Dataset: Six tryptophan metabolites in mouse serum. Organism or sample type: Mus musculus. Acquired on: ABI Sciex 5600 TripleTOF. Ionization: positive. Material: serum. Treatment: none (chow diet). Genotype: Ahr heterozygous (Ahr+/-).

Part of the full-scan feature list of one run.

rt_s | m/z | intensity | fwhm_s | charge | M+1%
541 | 592.3196 | 3.1e2 | 23 | - | -
541 | 507.2766 | 2.7e2 | 23 | - | -
541 | 313.1450 | 1.9e2 | 31 | - | -
541 | 539.3283 | 1.6e2 | 21 | - | -
544 | 209.1147 | 1.7e3 | 10 | - | -
544 | 355.1734 | 5.5e2 | 13 | - | -
544 | 532.3664 | 4.1e2 | 18 | - | -
544 | 213.1478 | 1.9e2 | 16 | - | -
544 | 151.1114 | 1.0e2 | 13 | - | -
547 | 699.4093 | 8.2e2 | 13 | - | -
547 | 361.2013 | 6.8e2 | 13 | - | -
547 | 255.1575 | 5.5e2 | 21 | - | -
547 | 350.2090 | 2.5e2 | 13 | - | -
547 | 215.1265 | 2.4e2 | 23 | - | -
547 | 279.1581 | 2.2e2 | 26 | - | -
547 | 89.9391 | 1.9e2 | 83 | - | -
549 | 399.1655 | 4.6e2 | 18 | - | -
549 | 335.1244 | 3.2e2 | 39 | - | -
549 | 551.3019 | 3.2e2 | 16 | - | -
549 | 677.4308 | 2.2e2 | 10 | - | -
549 | 159.9616 | 1.7e2 | 26 | - | -
549 | 285.1669 | 1.5e2 | 18 | - | -
552 | 251.1247 | 3.8e2 | 18 | - | -
552 | 559.3677 | 3.7e2 | 18 | - | -
552 | 694.4568 | 3.5e2 | 10 | - | -
552 | 576.3937 | 3.3e2 | 18 | - | -
552 | 297.1689 | 3.3e2 | 23 | - | -
552 | 302.1705 | 2.8e2 | 16 | - | -
552 | 217.1048 | 2.1e2 | 16 | - | -
552 | 149.0230 | 1.7e2 | 31 | - | -
552 | 140.0676 | 1.3e2 | 62 | - | -
554 | 383.2123 | 7.8e2 | 18 | 2 | 39
554 | 744.4400 | 4.1e2 | 18 | - | -
554 | 491.2845 | 2.8e2 | 44 | - | -
554 | 368.1885 | 2.6e2 | 18 | - | -
554 | 194.1172 | 9.1e1 | 36 | - | -
557 | 516.2955 | 1.5e3 | 18 | 1 | 28
557 | 283.1148 | 1.1e3 | 13 | - | -
557 | 139.1110 | 3.5e2 | 13 | - | -
557 | 540.2796 | 1.6e2 | 21 | - | -
557 | 239.0879 | 1.0e2 | 21 | - | -
560 | 874.8529 | 4.1e2 | 13 | - | -
560 | 283.1895 | 2.6e2 | 13 | - | -
560 | 570.2080 | 2.1e2 | 10 | - | -
560 | 211.0955 | 1.8e2 | 18 | - | -
560 | 554.2412 | 1.3e2 | 21 | - | -
562 | 281.1352 | 1.1e3 | 10 | - | -
562 | 854.4685 | 8.5e2 | 13 | - | -
562 | 462.2664 | 7.4e2 | 21 | - | -
562 | 777.9795 | 5.2e2 | 13 | - | -
562 | 874.9742 | 5.0e2 | 13 | - | -
562 | 777.8674 | 4.8e2 | 13 | - | -
562 | 595.3308 | 3.8e2 | 13 | - | -
562 | 373.1846 | 3.4e2 | 13 | - | -
562 | 241.1424 | 3.4e2 | 18 | - | -
562 | 499.2915 | 3.1e2 | 23 | - | -
562 | 277.1413 | 3.1e2 | 16 | - | -
562 | 190.9329 | 2.6e2 | 13 | - | -
562 | 311.1483 | 2.4e2 | 26 | - | -
562 | 433.2415 | 2.1e2 | 18 | - | -
562 | 339.1747 | 2.0e2 | 13 | - | -
562 | 975.3834 | 2.0e2 | 8 | - | -
562 | 299.1446 | 2.0e2 | 18 | - | -
562 | 173.0783 | 1.7e2 | 21 | - | -
562 | 156.9656 | 1.0e2 | 21 | - | -
562 | 99.9684 | 9.7e1 | 26 | - | -
565 | 854.2158 | 1.6e3 | 13 | - | -
565 | 853.8385 | 1.6e3 | 10 | 2 | 64
565 | 759.1908 | 1.4e3 | 10 | 3 | 80
565 | 975.8156 | 1.2e3 | 13 | - | -
565 | 158.9608 | 1.1e3 | 98 | - | -
565 | 759.0801 | 1.1e3 | 10 | 3 | 122
565 | 976.1017 | 1.0e3 | 10 | - | -
565 | 975.6764 | 9.1e2 | 10 | - | -
565 | 976.2427 | 7.9e2 | 13 | - | -
565 | 112.9553 | 7.5e2 | 62 | - | -
565 | 758.9692 | 6.9e2 | 10 | 3 | 180
565 | 463.2831 | 6.6e2 | 16 | - | -
565 | 603.3928 | 6.5e2 | 13 | - | -
565 | 683.3741 | 6.5e2 | 16 | - | -
565 | 405.2259 | 6.4e2 | 10 | - | -
565 | 976.3908 | 6.2e2 | 10 | - | -
565 | 853.7133 | 6.2e2 | 10 | - | -
565 | 683.4723 | 6.1e2 | 10 | - | -
565 | 854.5928 | 6.0e2 | 10 | - | -
565 | 875.2276 | 5.8e2 | 13 | - | -
565 | 975.5333 | 5.7e2 | 10 | - | -
565 | 875.1014 | 5.4e2 | 13 | - | -
565 | 271.1526 | 5.0e2 | 18 | - | -
565 | 620.4179 | 4.6e2 | 13 | - | -
565 | 683.2683 | 4.1e2 | 10 | - | -
565 | 683.6724 | 3.9e2 | 10 | - | -
565 | 441.3044 | 3.0e2 | 13 | - | -
565 | 394.2358 | 3.0e2 | 13 | - | -
565 | 874.7210 | 2.5e2 | 10 | - | -
565 | 569.2049 | 2.4e2 | 21 | - | -
565 | 518.2993 | 2.3e2 | 18 | - | -
565 | 249.1825 | 2.1e2 | 10 | - | -
565 | 874.5931 | 2.1e2 | 18 | - | -
565 | 331.2081 | 1.9e2 | 16 | - | -
